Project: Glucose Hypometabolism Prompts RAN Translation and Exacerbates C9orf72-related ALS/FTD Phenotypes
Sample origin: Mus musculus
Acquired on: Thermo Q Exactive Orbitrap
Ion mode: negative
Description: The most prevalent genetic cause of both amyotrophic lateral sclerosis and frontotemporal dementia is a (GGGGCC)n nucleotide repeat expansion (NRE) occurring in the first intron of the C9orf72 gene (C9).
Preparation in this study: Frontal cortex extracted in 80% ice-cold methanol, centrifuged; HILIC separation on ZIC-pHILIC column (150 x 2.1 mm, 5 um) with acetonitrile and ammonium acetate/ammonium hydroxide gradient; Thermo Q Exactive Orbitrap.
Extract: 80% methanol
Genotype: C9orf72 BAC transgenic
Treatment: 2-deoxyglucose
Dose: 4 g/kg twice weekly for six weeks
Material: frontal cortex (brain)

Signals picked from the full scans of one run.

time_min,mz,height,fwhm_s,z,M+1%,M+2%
13.22,464.946,1.5e5,9,-,-,-
13.22,72.993,1.0e5,9,-,-,-
13.22,252.973,7.3e4,15,-,-,-
13.22,290.981,5.6e4,6,-,-,-
13.22,289.018,5.0e4,10,-,-,-
13.22,333.027,4.4e4,10,-,-,-
13.22,518.054,3.6e4,6,-,-,-
13.22,284.268,3.0e4,9,-,-,-
13.24,230.991,3.6e5,15,-,-,-
13.24,267.036,1.6e5,9,-,-,-
13.24,127.003,8.6e4,6,-,-,-
13.24,535.037,8.4e4,18,-,-,-
13.24,215.017,6.7e4,10,-,-,-
13.24,141.019,6.4e4,10,-,-,-
13.24,114.999,4.5e4,9,-,-,-
13.26,122.025,2.2e5,38,-,-,-
13.26,133.024,2.1e5,11,-,-,-
13.26,132.804,1.2e5,14,-,-,-
13.26,191.056,7.8e4,321,-,-,-
13.26,144.030,7.3e4,328,-,-,-
13.26,94.990,6.7e4,320,-,-,-
13.26,151.061,6.2e4,318,-,-,-
13.26,496.072,4.1e4,7,-,-,-
13.26,622.080,3.4e4,5,-,-,-
13.28,115.040,2.5e5,11,-,-,-
13.28,222.008,1.5e5,16,-,-,-
13.28,133.032,9.9e4,11,-,-,-
13.28,141.030,5.9e4,317,-,-,-
13.28,393.044,4.7e4,11,-,-,-
13.28,401.030,4.6e4,10,-,-,-
13.28,150.056,4.0e4,301,-,-,-
13.28,157.006,3.4e4,162,-,-,-
13.28,96.987,3.2e4,5,-,-,-
13.28,126.056,3.0e4,45,-,-,-
13.28,479.007,2.6e4,10,-,-,-
13.30,536.069,8.7e4,13,-,-,-
13.30,89.047,2.6e4,112,-,-,-
13.32,132.975,1.9e5,9,-,-,-
13.32,394.931,1.3e5,26,1,14,-
13.32,315.957,9.3e4,23,-,-,-
13.32,469.204,4.0e4,17,-,-,-
13.32,119.025,3.8e4,51,-,-,-
13.32,470.920,3.3e4,19,-,-,-
13.32,115.014,2.6e4,13,-,-,-
13.35,313.969,2.9e5,22,-,-,-
13.35,392.943,2.8e5,24,1,16,-
13.35,126.031,1.4e5,167,-,-,-
13.35,171.139,6.9e4,322,-,-,-
13.35,587.029,6.0e4,15,-,-,-
13.35,242.997,5.6e4,10,-,-,-
13.35,128.038,5.3e4,5,-,-,-
13.35,308.968,4.6e4,28,-,-,-
13.35,167.002,3.5e4,10,-,-,-
13.37,210.008,1.1e5,14,-,-,-
13.37,685.006,4.3e4,13,-,-,-
13.37,357.071,4.1e4,14,-,-,-
13.37,349.054,3.7e4,11,-,-,-
13.37,128.072,2.7e4,22,-,-,-
13.39,119.030,3.8e4,19,-,-,-
13.41,231.015,3.5e4,6,-,-,-
13.41,212.980,2.8e4,13,-,-,-
13.43,235.992,1.8e5,23,-,-,-
13.43,166.975,6.6e4,10,-,-,-
13.43,157.062,2.9e4,73,-,-,-
13.43,298.932,2.8e4,58,-,-,-
13.43,276.895,2.5e4,44,-,-,-
13.45,254.913,2.6e5,25,-,-,-
13.45,391.946,6.1e4,19,-,-,-
13.45,174.017,4.1e4,50,-,-,-
13.45,384.957,3.5e4,14,-,-,-
13.45,238.985,3.1e4,24,-,-,-
13.47,404.053,4.1e4,47,-,-,-
13.47,280.910,2.6e4,44,-,-,-
13.49,742.069,5.8e4,15,-,-,-
13.49,196.895,4.8e4,41,-,-,-
13.49,236.903,3.0e4,23,-,-,-
13.52,189.004,1.1e5,14,-,-,-
13.52,170.082,3.0e4,172,-,-,-
13.54,373.065,1.0e5,12,-,-,-
13.54,297.070,4.3e4,9,-,-,-
13.54,300.039,3.5e4,12,-,-,-
13.54,195.030,3.0e4,28,-,-,-
13.54,415.022,2.5e4,9,-,-,-
13.56,165.019,1.8e5,25,1,10,-
13.56,194.997,1.2e5,13,-,-,-
13.56,314.880,1.1e5,22,-,-,-
13.58,402.995,1.9e5,13,-,-,-
13.58,505.988,1.1e5,26,1,17,-
13.58,318.094,3.8e4,13,-,-,-
13.58,89.027,3.2e4,25,-,-,-
13.58,535.118,2.9e4,8,-,-,-
13.62,122.025,1.9e5,10,-,-,-
13.62,225.985,3.9e4,12,-,-,-
13.62,398.955,2.8e4,14,-,-,-
13.65,356.999,2.4e5,12,-,-,-
13.65,160.025,1.2e5,37,-,-,-
13.65,519.052,6.1e4,10,-,-,-
13.65,416.966,5.7e4,12,-,-,-
13.65,432.988,3.6e4,12,-,-,-
13.65,318.989,3.6e4,10,-,-,-
